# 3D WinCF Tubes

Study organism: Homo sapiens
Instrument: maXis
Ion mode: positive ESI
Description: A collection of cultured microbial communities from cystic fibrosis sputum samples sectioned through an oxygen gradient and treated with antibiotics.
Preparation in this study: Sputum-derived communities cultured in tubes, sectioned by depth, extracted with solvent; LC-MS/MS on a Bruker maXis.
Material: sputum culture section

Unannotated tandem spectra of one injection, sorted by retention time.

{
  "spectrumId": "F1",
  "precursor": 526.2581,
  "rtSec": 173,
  "peak_list": {"86.055": 14, "105.065": 14, "111.075": 16, "129.062": 24, "129.100": 13, "134.028": 14, "143.111": 13, "155.080": 14, "159.072": 13, "168.033": 13, "185.076": 14, "190.083": 14, "199.174": 13, "200.148": 17, "245.107": 23, "281.109": 14, "286.139": 19, "286.164": 14, "294.098": 16, "299.124": 13, "306.158": 14, "310.164": 13, "314.130": 13, "337.683": 15, "342.162": 100, "342.213": 14, "343.167": 16, "358.179": 17, "369.684": 13, "383.682": 15, "383.978": 13, "394.251": 14, "412.182": 18, "486.257": 16, "505.221": 14, "524.244": 13}
}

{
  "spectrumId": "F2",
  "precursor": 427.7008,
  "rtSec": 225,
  "peak_list": {"84.039": 8, "93.064": 6, "94.054": 8, "98.088": 7, "102.087": 7, "115.034": 8, "123.112": 21, "127.134": 7, "156.067": 6, "158.081": 6, "159.063": 9, "170.023": 6, "171.103": 6, "180.117": 6, "187.105": 9, "194.882": 8, "203.138": 6, "208.112": 7, "216.122": 100, "217.124": 6, "226.156": 6, "242.140": 7, "254.154": 8, "255.159": 7, "256.078": 7, "262.097": 8, "282.100": 7, "284.077": 6, "285.120": 6, "300.853": 7, "341.886": 7, "359.214": 6, "387.226": 6, "394.181": 6, "396.224": 8, "412.294": 6}
}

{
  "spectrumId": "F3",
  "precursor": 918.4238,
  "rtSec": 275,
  "peak_list": {"123.060": 59, "136.079": 73, "142.897": 88, "161.081": 60, "166.085": 68, "182.076": 61, "203.126": 59, "231.051": 97, "313.151": 57, "315.180": 69, "329.149": 75, "329.174": 81, "349.176": 67, "364.171": 57, "410.412": 68, "414.242": 55, "445.244": 60, "474.259": 55, "506.228": 60, "510.060": 95, "530.216": 77, "549.653": 69, "573.084": 67, "604.899": 65, "612.713": 64, "625.305": 59, "713.241": 64, "715.005": 72, "742.718": 100, "766.923": 59, "790.153": 83, "814.823": 76, "821.641": 65, "827.372": 57, "901.382": 80, "916.391": 63}
}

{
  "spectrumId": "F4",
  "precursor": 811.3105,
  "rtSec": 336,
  "peak_list": {"134.977": 11, "146.065": 13, "159.092": 10, "177.043": 10, "180.991": 10, "189.081": 9, "198.117": 12, "199.109": 9, "209.077": 9, "211.042": 9, "238.119": 12, "244.216": 12, "264.196": 9, "267.272": 10, "306.008": 12, "317.064": 9, "357.081": 9, "409.161": 20, "410.160": 12, "425.135": 100, "425.214": 15, "426.142": 32, "426.256": 8, "427.132": 16, "429.203": 9, "431.269": 10, "462.142": 10, "480.888": 10, "504.347": 9, "504.802": 9, "555.025": 9, "555.358": 8, "569.999": 9, "691.174": 9, "695.985": 13, "703.800": 12}
}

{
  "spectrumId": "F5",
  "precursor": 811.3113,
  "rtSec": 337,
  "peak_list": {"134.841": 7, "183.147": 6, "184.072": 9, "184.106": 7, "200.959": 6, "298.175": 5, "302.997": 4, "314.168": 4, "322.289": 5, "350.224": 5, "361.119": 6, "367.238": 5, "384.991": 6, "388.184": 6, "398.006": 7, "401.460": 5, "409.164": 11, "411.257": 5, "424.951": 5, "425.135": 100, "426.139": 32, "427.143": 8, "428.138": 6, "451.537": 6, "466.704": 5, "480.230": 6, "493.804": 5, "565.159": 5, "579.134": 5, "584.571": 6, "593.337": 5, "671.318": 5, "697.129": 6, "708.952": 6, "734.220": 5, "809.135": 7}
}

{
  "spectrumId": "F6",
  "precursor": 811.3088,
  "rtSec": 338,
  "peak_list": {"184.067": 4, "221.279": 3, "301.197": 3, "387.350": 3, "425.135": 100, "426.137": 23, "426.232": 3, "427.129": 11, "548.273": 3}
}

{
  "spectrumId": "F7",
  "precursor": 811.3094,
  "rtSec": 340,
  "peak_list": {"85.033": 5, "125.031": 3, "184.067": 11, "186.089": 3, "193.992": 3, "257.071": 3, "265.905": 4, "272.159": 3, "315.120": 3, "392.434": 3, "395.318": 3, "409.153": 4, "425.083": 3, "425.134": 100, "425.196": 8, "426.138": 21, "427.039": 4, "427.133": 16, "429.119": 3, "502.799": 4, "541.023": 3, "707.323": 3, "714.282": 4, "723.995": 3}
}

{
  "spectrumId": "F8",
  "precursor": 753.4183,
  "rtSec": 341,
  "peak_list": {"102.049": 12, "129.102": 12, "162.047": 10, "169.037": 12, "181.100": 10, "213.905": 13, "219.129": 10, "221.137": 13, "253.954": 12, "321.219": 13, "367.244": 38, "368.241": 10, "382.149": 9, "400.003": 13, "409.161": 100, "410.166": 33, "410.226": 22, "411.171": 14, "431.257": 17, "466.756": 9, "467.538": 11, "477.030": 14, "477.837": 10, "523.294": 12, "537.063": 10, "539.904": 13, "547.967": 16, "559.803": 11, "574.836": 11, "598.734": 11, "613.928": 11, "626.224": 14, "648.750": 10, "674.753": 10, "681.519": 11, "704.982": 13}
}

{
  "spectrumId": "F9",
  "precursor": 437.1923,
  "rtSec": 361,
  "peak_list": {"80.945": 4, "81.065": 3, "96.087": 2, "102.085": 4, "120.081": 3, "122.094": 3, "123.114": 3, "125.102": 3, "135.074": 3, "153.074": 3, "169.044": 2, "174.910": 3, "184.066": 2, "190.994": 3, "209.099": 3, "242.185": 2, "243.095": 2, "251.114": 2, "263.237": 3, "303.118": 3, "304.116": 2, "317.081": 2, "318.950": 3, "324.222": 3, "330.954": 2, "334.719": 3, "351.069": 2, "380.227": 3, "391.148": 3, "393.292": 3, "400.472": 3, "401.228": 3, "410.455": 3, "427.977": 2, "433.451": 2, "437.193": 100}
}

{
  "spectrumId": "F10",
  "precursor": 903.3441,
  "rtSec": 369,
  "peak_list": {"104.108": 10, "124.991": 10, "133.058": 11, "135.077": 14, "145.041": 13, "152.885": 11, "180.082": 11, "218.197": 10, "239.157": 9, "242.269": 9, "366.138": 11, "415.201": 9, "417.217": 12, "437.192": 41, "438.216": 10, "485.332": 10, "487.159": 61, "487.226": 10, "488.160": 11, "488.211": 13, "489.133": 100, "490.135": 17, "490.183": 19, "490.293": 15, "491.128": 57, "492.148": 10, "493.354": 18, "507.187": 9, "530.138": 9, "670.144": 9, "738.082": 9, "768.415": 11, "855.354": 9, "867.402": 10, "869.388": 11, "903.334": 9}
}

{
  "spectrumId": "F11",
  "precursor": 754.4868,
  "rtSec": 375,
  "peak_list": {"126.051": 10, "184.072": 11, "200.987": 8, "204.074": 8, "296.161": 7, "304.990": 8, "337.244": 7, "341.195": 8, "358.864": 8, "371.203": 7, "378.284": 7, "378.446": 7, "411.822": 7, "416.893": 6, "426.297": 8, "437.192": 100, "437.260": 7, "438.196": 37, "438.262": 7, "439.217": 7, "440.202": 10, "454.189": 7, "478.229": 8, "500.830": 8, "511.358": 8, "517.255": 8, "522.031": 7, "539.419": 7, "548.856": 7, "555.072": 7, "577.743": 9, "613.451": 7, "623.134": 7, "625.290": 7, "630.256": 8, "671.962": 7}
}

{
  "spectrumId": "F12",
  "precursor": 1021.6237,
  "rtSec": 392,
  "peak_list": {"104.101": 18, "146.982": 9, "155.006": 11, "303.263": 8, "446.940": 9, "473.181": 8, "479.943": 10, "485.235": 7, "507.252": 8, "520.339": 100, "520.393": 8, "521.343": 57, "521.481": 10, "522.271": 10, "522.326": 8, "522.666": 7, "523.271": 10, "542.319": 65, "543.324": 32, "544.335": 40, "545.345": 12, "546.246": 9, "547.245": 8, "558.270": 8, "566.325": 15, "568.334": 9, "630.939": 7, "631.948": 7, "635.200": 7, "650.436": 9, "681.103": 7, "725.527": 7, "786.194": 8, "845.088": 7, "860.314": 7, "920.937": 7}
}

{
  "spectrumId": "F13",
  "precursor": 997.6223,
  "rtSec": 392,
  "peak_list": {"104.104": 26, "140.069": 8, "141.136": 7, "184.068": 11, "219.132": 9, "297.095": 10, "320.197": 9, "340.149": 8, "382.059": 10, "403.238": 11, "483.248": 14, "484.246": 9, "500.314": 11, "502.334": 8, "512.194": 8, "512.360": 9, "520.339": 100, "521.342": 24, "524.277": 7, "542.324": 17, "543.341": 7, "559.281": 12, "566.318": 25, "567.328": 13, "590.314": 9, "618.250": 8, "652.303": 7, "675.242": 8, "741.049": 10, "780.608": 9, "795.166": 7, "857.279": 11, "857.372": 9, "864.079": 8, "878.119": 12, "880.495": 8}
}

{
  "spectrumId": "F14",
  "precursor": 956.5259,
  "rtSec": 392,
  "peak_list": {"104.103": 31, "105.106": 10, "123.111": 7, "184.075": 8, "227.089": 9, "282.290": 7, "288.790": 7, "336.985": 8, "393.115": 8, "433.240": 8, "449.191": 10, "478.293": 13, "479.309": 10, "483.248": 12, "506.804": 9, "536.155": 7, "541.447": 8, "542.321": 100, "542.438": 8, "543.325": 33, "544.334": 11, "566.320": 12, "567.268": 9, "567.320": 9, "587.281": 8, "636.303": 8, "637.487": 8, "643.338": 10, "661.198": 8, "681.238": 9, "739.718": 7, "743.307": 7, "768.249": 8, "781.469": 8, "935.344": 7, "952.554": 7}
}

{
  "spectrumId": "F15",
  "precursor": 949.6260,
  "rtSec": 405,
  "peak_list": {"104.104": 7, "105.108": 7, "161.905": 4, "181.055": 4, "184.072": 21, "184.109": 4, "256.157": 3, "258.108": 5, "305.289": 5, "327.283": 5, "370.250": 4, "384.238": 4, "395.768": 5, "458.389": 3, "459.245": 4, "459.281": 5, "460.252": 4, "479.329": 4, "481.394": 4, "484.072": 4, "495.457": 5, "496.339": 100, "497.344": 24, "497.424": 4, "498.346": 8, "498.497": 4, "518.314": 20, "518.414": 4, "519.324": 7, "534.303": 4, "546.343": 4, "776.504": 4, "778.605": 4, "810.600": 4, "833.432": 5, "851.649": 4}
}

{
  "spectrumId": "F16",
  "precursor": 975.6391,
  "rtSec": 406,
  "peak_list": {"104.104": 17, "105.105": 17, "107.086": 9, "184.072": 11, "184.104": 8, "214.155": 9, "346.037": 8, "379.666": 11, "392.859": 9, "412.052": 9, "436.283": 8, "454.284": 15, "454.533": 9, "459.238": 25, "460.251": 7, "479.329": 10, "496.338": 100, "496.389": 8, "497.343": 16, "498.345": 14, "507.280": 8, "518.314": 58, "519.327": 19, "522.352": 23, "522.399": 9, "523.351": 8, "523.383": 8, "544.327": 10, "578.259": 8, "598.277": 10, "650.255": 8, "672.441": 8, "751.346": 8, "794.421": 8, "821.561": 7, "844.499": 7}
}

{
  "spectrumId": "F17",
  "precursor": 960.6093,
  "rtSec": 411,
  "peak_list": {"104.103": 6, "130.136": 4, "137.127": 5, "159.069": 4, "201.895": 4, "265.240": 4, "274.090": 4, "286.066": 4, "339.288": 50, "339.350": 4, "339.375": 4, "340.288": 11, "342.326": 4, "371.157": 4, "387.037": 4, "391.264": 4, "419.253": 11, "421.254": 4, "447.688": 5, "462.294": 22, "463.301": 17, "479.263": 4, "480.308": 100, "481.309": 36, "481.382": 4, "482.315": 9, "482.350": 6, "483.374": 4, "486.694": 5, "496.339": 6, "524.266": 4, "636.694": 4, "643.837": 4, "714.169": 4, "731.356": 4, "756.093": 4}
}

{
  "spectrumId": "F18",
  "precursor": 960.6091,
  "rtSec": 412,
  "peak_list": {"104.104": 5, "124.017": 6, "193.040": 5, "198.042": 6, "256.287": 4, "266.261": 5, "308.291": 5, "326.304": 4, "339.284": 36, "339.343": 6, "340.295": 7, "419.257": 8, "438.266": 4, "462.297": 23, "463.298": 6, "470.064": 4, "476.278": 4, "480.003": 4, "480.308": 100, "480.384": 9, "481.312": 38, "482.052": 5, "482.360": 18, "483.374": 10, "484.294": 4, "504.337": 7, "522.357": 7, "523.348": 7, "524.231": 4, "524.272": 4, "544.325": 7, "545.336": 5, "716.327": 5, "783.554": 5, "811.579": 4, "908.742": 4}
}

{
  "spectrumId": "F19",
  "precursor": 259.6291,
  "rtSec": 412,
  "peak_list": {"65.949": 13, "110.063": 6, "110.970": 9, "118.913": 15, "136.927": 100, "140.064": 9, "140.917": 12, "141.065": 12, "149.077": 11, "154.939": 16, "161.089": 11, "167.065": 9, "172.954": 10, "175.170": 13, "179.967": 6, "184.098": 19, "192.953": 12, "193.884": 5, "198.022": 9, "199.095": 11, "201.105": 10, "210.960": 10, "212.975": 10, "219.909": 12, "220.110": 9, "224.091": 9, "228.979": 10, "240.027": 12, "244.113": 8, "245.148": 14, "247.241": 9, "254.008": 5}
}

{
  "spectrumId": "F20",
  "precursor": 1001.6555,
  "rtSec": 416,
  "peak_list": {"86.090": 11, "104.100": 8, "110.069": 13, "138.822": 9, "184.069": 12, "198.056": 9, "313.031": 9, "355.190": 9, "388.137": 9, "418.164": 9, "422.300": 8, "425.177": 9, "441.214": 8, "482.356": 16, "500.782": 8, "505.352": 10, "518.327": 11, "521.028": 9, "521.984": 8, "522.355": 100, "523.364": 20, "524.286": 8, "532.273": 8, "544.340": 28, "545.334": 10, "560.297": 9, "600.166": 10, "645.281": 8, "770.175": 10, "793.156": 9, "852.061": 9, "883.412": 9, "887.482": 8, "947.104": 11, "949.033": 9, "966.400": 9}
}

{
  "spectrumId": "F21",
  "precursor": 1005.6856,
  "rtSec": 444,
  "peak_list": {"104.102": 11, "184.070": 10, "500.216": 3, "506.361": 3, "524.369": 100, "525.214": 4, "525.376": 26, "526.375": 6, "546.351": 16}
}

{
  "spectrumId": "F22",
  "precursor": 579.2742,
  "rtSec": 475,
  "peak_list": {"88.036": 11, "95.044": 11, "111.041": 15, "111.112": 10, "119.082": 25, "151.042": 10, "163.152": 15, "164.924": 11, "184.069": 18, "186.111": 13, "205.080": 12, "205.120": 12, "225.111": 10, "233.087": 14, "236.942": 9, "249.108": 10, "279.152": 13, "282.280": 12, "322.146": 10, "333.234": 10, "374.201": 12, "390.793": 13, "392.315": 11, "395.377": 11, "439.503": 12, "445.197": 17, "446.207": 12, "449.204": 10, "477.751": 10, "483.031": 11, "517.372": 10, "520.320": 9, "562.360": 10, "575.394": 12, "576.421": 17, "579.276": 100}
}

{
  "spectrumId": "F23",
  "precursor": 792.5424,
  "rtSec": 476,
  "peak_list": {"105.104": 5, "109.097": 4, "124.997": 9, "138.132": 4, "151.101": 5, "155.100": 4, "159.112": 4, "184.070": 100, "185.077": 14, "186.077": 5, "265.252": 9, "277.220": 4, "337.985": 4, "340.299": 5, "343.223": 5, "493.381": 13, "493.477": 5, "494.016": 4, "508.287": 4, "533.424": 6, "534.433": 5, "535.424": 4, "605.548": 17, "611.477": 4, "615.501": 11, "617.623": 4, "633.517": 5, "634.401": 5, "640.271": 5, "647.495": 5, "647.596": 6, "666.613": 5, "676.406": 5, "788.619": 5, "789.624": 5, "790.560": 5}
}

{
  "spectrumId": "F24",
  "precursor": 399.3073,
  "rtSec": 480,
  "peak_list": {"95.083": 10, "96.084": 12, "111.114": 12, "123.113": 9, "124.995": 18, "130.055": 12, "135.114": 17, "136.924": 12, "151.122": 13, "158.048": 8, "158.080": 9, "162.133": 11, "171.111": 10, "183.110": 11, "184.070": 19, "187.143": 10, "191.186": 14, "192.139": 8, "213.054": 11, "254.988": 8, "255.128": 13, "264.281": 15, "269.117": 13, "284.308": 13, "285.109": 10, "287.147": 9, "291.991": 9, "296.291": 8, "319.185": 8, "320.222": 11, "324.065": 9, "336.215": 8, "337.200": 8, "356.086": 11, "397.237": 10, "399.307": 100}
}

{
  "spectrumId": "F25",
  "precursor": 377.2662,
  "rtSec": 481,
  "peak_list": {"86.094": 56, "89.065": 43, "91.048": 92, "98.092": 59, "117.993": 30, "119.044": 46, "122.081": 41, "132.097": 58, "143.080": 41, "151.096": 30, "155.071": 53, "156.067": 52, "161.865": 39, "163.119": 42, "180.171": 47, "182.078": 100, "183.083": 31, "184.073": 71, "195.096": 69, "207.115": 53, "224.062": 61, "228.906": 43, "264.274": 37, "267.164": 33, "271.160": 59, "283.266": 46, "314.193": 40, "315.911": 54, "320.326": 31, "335.192": 31, "336.190": 31, "358.348": 47, "359.346": 45, "362.299": 52, "375.294": 36, "375.729": 31}
}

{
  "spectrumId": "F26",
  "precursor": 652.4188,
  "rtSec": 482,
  "peak_list": {"83.083": 11, "97.098": 11, "109.099": 14, "125.092": 12, "126.046": 12, "129.062": 11, "143.104": 9, "155.006": 15, "171.098": 24, "184.070": 32, "196.133": 12, "214.175": 11, "227.125": 22, "228.128": 9, "229.161": 9, "245.135": 10, "246.155": 12, "249.265": 10, "259.177": 9, "265.253": 13, "267.263": 16, "276.155": 10, "292.239": 13, "299.791": 13, "327.290": 10, "351.178": 10, "360.160": 12, "511.397": 100, "511.464": 12, "512.405": 30, "513.406": 12, "558.478": 10, "650.341": 10, "650.410": 10, "650.468": 13, "652.411": 17}
}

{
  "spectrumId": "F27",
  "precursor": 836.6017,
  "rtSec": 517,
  "peak_list": {"83.035": 4, "103.001": 3, "109.097": 3, "135.116": 3, "184.071": 100, "185.073": 12, "244.138": 3, "370.277": 4, "389.325": 3, "407.392": 3, "490.241": 4, "557.374": 3, "575.504": 7, "576.493": 4, "577.520": 4, "578.526": 4, "579.524": 4, "603.545": 3, "629.557": 4, "649.513": 4, "654.614": 5, "656.600": 3, "678.466": 9, "721.496": 4, "756.542": 4, "774.504": 3, "778.581": 4, "779.565": 4, "780.587": 3, "782.572": 6, "801.586": 5, "818.588": 6, "819.597": 5, "832.589": 4, "833.578": 3, "836.611": 10}
}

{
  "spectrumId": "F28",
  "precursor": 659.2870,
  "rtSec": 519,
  "peak_list": {"54.032": 5, "117.087": 4, "119.083": 7, "156.069": 4, "183.061": 6, "183.209": 4, "184.071": 9, "204.096": 4, "238.969": 5, "239.055": 6, "243.098": 4, "267.121": 13, "291.125": 5, "294.148": 5, "321.179": 5, "323.188": 5, "337.025": 4, "338.022": 6, "338.109": 5, "361.326": 4, "394.136": 4, "395.159": 4, "399.295": 4, "407.127": 4, "416.178": 4, "526.196": 4, "527.175": 4, "551.328": 7, "581.223": 4, "584.254": 7, "606.238": 5, "610.268": 4, "638.298": 4, "639.303": 13, "640.306": 5, "659.286": 100}
}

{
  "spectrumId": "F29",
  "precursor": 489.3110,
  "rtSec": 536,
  "peak_list": {"95.084": 5, "125.057": 4, "128.101": 5, "151.020": 6, "155.080": 4, "185.092": 4, "185.116": 4, "193.076": 5, "197.130": 4, "198.237": 5, "200.052": 5, "201.054": 6, "242.169": 4, "248.130": 5, "252.284": 5, "267.076": 4, "268.299": 4, "283.078": 4, "288.158": 4, "289.347": 5, "296.170": 5, "313.269": 5, "333.171": 5, "342.341": 5, "368.168": 5, "368.324": 6, "381.208": 4, "388.305": 4, "430.336": 4, "440.303": 4, "443.314": 4, "448.331": 5, "449.321": 4, "487.317": 4, "487.410": 5, "489.310": 100}
}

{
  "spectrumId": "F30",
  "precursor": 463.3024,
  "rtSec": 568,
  "peak_list": {"53.922": 14, "74.996": 11, "109.060": 11, "127.933": 14, "132.982": 10, "141.054": 11, "157.057": 11, "163.015": 12, "183.060": 14, "184.077": 10, "208.838": 15, "231.124": 10, "239.120": 13, "268.299": 12, "275.250": 11, "279.119": 9, "280.296": 12, "282.166": 14, "292.158": 11, "295.118": 9, "339.032": 12, "351.180": 27, "353.185": 10, "354.187": 10, "354.329": 12, "362.178": 11, "394.318": 10, "404.197": 12, "419.230": 10, "423.314": 12, "431.327": 12, "441.406": 13, "458.419": 10, "461.265": 10, "461.322": 12, "463.302": 100}
}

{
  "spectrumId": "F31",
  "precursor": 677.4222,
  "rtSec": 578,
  "peak_list": {"81.078": 9, "105.069": 9, "133.097": 8, "184.073": 9, "188.084": 8, "205.083": 9, "210.133": 9, "261.135": 8, "270.155": 8, "279.085": 8, "281.093": 14, "338.150": 9, "439.217": 12, "495.264": 19, "505.281": 23, "506.325": 8, "534.410": 9, "539.462": 13, "551.325": 22, "552.325": 9, "562.355": 9, "565.289": 14, "589.483": 9, "607.391": 18, "608.400": 9, "617.401": 14, "618.404": 13, "629.421": 10, "663.465": 21, "664.460": 11, "674.456": 10, "674.502": 8, "674.639": 10, "675.502": 20, "675.547": 12, "677.425": 100}
}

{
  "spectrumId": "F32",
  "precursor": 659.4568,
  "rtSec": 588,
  "peak_list": {"122.058": 37, "135.079": 39, "168.125": 39, "170.947": 43, "177.086": 75, "200.139": 41, "201.133": 44, "218.150": 41, "223.143": 43, "228.102": 38, "228.133": 89, "246.149": 47, "251.095": 37, "256.278": 37, "265.159": 44, "265.188": 38, "267.287": 40, "270.227": 44, "274.141": 95, "291.709": 42, "292.149": 100, "292.191": 45, "292.307": 40, "293.156": 49, "314.196": 41, "353.206": 51, "354.208": 55, "374.204": 37, "418.370": 48, "443.319": 40, "465.325": 56, "537.527": 40, "546.312": 86, "598.400": 89, "599.428": 87, "600.447": 52}
}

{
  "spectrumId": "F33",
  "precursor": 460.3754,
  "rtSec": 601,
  "peak_list": {"109.093": 16, "154.085": 26, "156.137": 5, "175.010": 8, "197.158": 13, "205.881": 5, "216.131": 6, "224.041": 12, "235.049": 13, "291.112": 9, "305.160": 7, "312.191": 8, "333.070": 8, "343.114": 9, "345.744": 5, "378.234": 6, "385.338": 10, "402.217": 6, "403.110": 8, "418.135": 6, "418.328": 79, "419.339": 18, "421.300": 8, "431.050": 7, "457.266": 7, "457.312": 9, "457.349": 9, "458.309": 8, "458.350": 21, "458.393": 13, "460.377": 100}
}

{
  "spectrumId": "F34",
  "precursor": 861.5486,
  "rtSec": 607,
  "peak_list": {"124.997": 9, "163.114": 9, "184.071": 34, "201.097": 8, "415.172": 100, "416.176": 36, "417.179": 8, "433.175": 11, "471.238": 59, "472.240": 24, "472.338": 9, "473.244": 14, "527.296": 83, "528.303": 37, "563.226": 23, "564.229": 13, "581.237": 52, "581.309": 9, "582.239": 16, "583.246": 8, "583.355": 23, "584.370": 12, "619.280": 12, "620.282": 12, "637.299": 17, "638.303": 19, "639.294": 11, "675.348": 27, "676.356": 12, "693.362": 16, "731.411": 18, "732.406": 8, "787.453": 8, "843.536": 9, "859.533": 14, "861.553": 23}
}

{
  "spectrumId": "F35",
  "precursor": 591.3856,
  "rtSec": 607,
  "peak_list": {"80.893": 9, "105.065": 9, "107.047": 11, "121.061": 9, "139.072": 17, "155.053": 9, "156.067": 9, "193.044": 12, "195.064": 17, "213.073": 42, "227.197": 9, "229.068": 9, "237.061": 9, "290.159": 9, "309.323": 10, "310.309": 20, "311.307": 9, "326.115": 9, "327.326": 9, "334.133": 9, "368.187": 10, "393.292": 10, "395.368": 9, "405.304": 9, "421.266": 14, "445.255": 10, "479.256": 20, "480.138": 10, "480.266": 11, "481.271": 21, "533.382": 9, "537.319": 9, "545.353": 14, "550.383": 9, "575.460": 9, "591.387": 100}
}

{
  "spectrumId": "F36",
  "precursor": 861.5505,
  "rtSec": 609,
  "peak_list": {"117.085": 12, "146.979": 12, "184.071": 38, "186.075": 17, "267.119": 13, "283.018": 14, "283.996": 13, "415.174": 83, "416.175": 18, "425.365": 13, "437.229": 12, "471.235": 45, "472.243": 26, "527.303": 100, "528.299": 38, "536.498": 18, "563.231": 16, "564.224": 14, "581.243": 29, "583.357": 19, "603.535": 14, "605.546": 14, "621.482": 12, "637.301": 13, "675.354": 12, "676.623": 13, "725.565": 18, "731.417": 12, "799.530": 17, "801.455": 12, "838.720": 12, "854.687": 12, "858.534": 33, "859.547": 15, "859.705": 13, "861.542": 36}
}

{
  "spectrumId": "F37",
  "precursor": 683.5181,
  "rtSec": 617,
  "peak_list": {"90.862": 10, "101.063": 21, "115.071": 10, "120.958": 10, "147.117": 9, "161.099": 12, "177.091": 10, "187.115": 10, "216.142": 26, "238.066": 10, "244.132": 24, "245.135": 9, "251.088": 56, "252.096": 19, "258.159": 10, "262.141": 19, "264.160": 10, "269.098": 28, "288.126": 16, "290.137": 27, "294.186": 9, "306.136": 23, "307.155": 12, "308.146": 100, "309.147": 19, "312.116": 12, "325.157": 21, "326.165": 12, "362.190": 13, "364.222": 19, "438.280": 11, "493.374": 11, "551.333": 13, "608.398": 16, "626.447": 12, "681.506": 9}
}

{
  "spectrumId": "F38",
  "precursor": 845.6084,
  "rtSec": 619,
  "peak_list": {"111.074": 13, "128.876": 18, "146.983": 16, "150.058": 15, "181.118": 12, "184.070": 100, "185.074": 21, "215.162": 13, "235.097": 16, "251.091": 13, "264.266": 12, "279.086": 15, "281.091": 17, "281.121": 14, "289.310": 17, "297.099": 56, "319.212": 13, "322.245": 18, "322.948": 12, "340.210": 14, "344.787": 12, "349.145": 12, "372.095": 17, "403.177": 14, "498.332": 13, "524.298": 12, "545.339": 14, "660.597": 12, "666.506": 13, "692.453": 12, "721.487": 21, "780.545": 43, "781.554": 17, "807.995": 12, "843.685": 19, "845.604": 99}
}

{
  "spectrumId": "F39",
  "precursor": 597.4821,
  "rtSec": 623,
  "peak_list": {"105.066": 17, "109.061": 10, "124.083": 17, "133.059": 14, "137.101": 11, "150.015": 10, "150.086": 13, "151.054": 12, "161.056": 11, "163.109": 12, "165.882": 10, "179.065": 15, "181.076": 18, "184.068": 10, "189.053": 10, "189.198": 9, "190.120": 58, "192.135": 19, "193.138": 9, "207.062": 46, "218.116": 12, "225.073": 97, "234.119": 11, "236.126": 27, "262.108": 16, "264.120": 100, "265.125": 23, "281.134": 22, "322.345": 10, "337.196": 14, "348.796": 10, "377.204": 10, "457.809": 11, "481.436": 16, "554.405": 14, "595.450": 39}
}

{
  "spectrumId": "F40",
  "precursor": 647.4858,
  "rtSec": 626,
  "peak_list": {"105.067": 18, "141.089": 13, "150.110": 13, "163.147": 15, "169.080": 16, "181.044": 13, "195.120": 12, "207.143": 11, "252.262": 12, "253.273": 12, "264.265": 33, "265.261": 10, "265.282": 16, "279.086": 12, "295.182": 12, "312.268": 12, "315.275": 11, "321.251": 11, "335.184": 13, "335.219": 11, "336.215": 13, "339.339": 11, "357.065": 13, "366.312": 15, "381.313": 13, "388.203": 12, "408.199": 11, "519.385": 16, "535.395": 13, "547.566": 11, "644.449": 16, "644.536": 14, "644.846": 12, "645.467": 31, "645.610": 12, "647.485": 100}
}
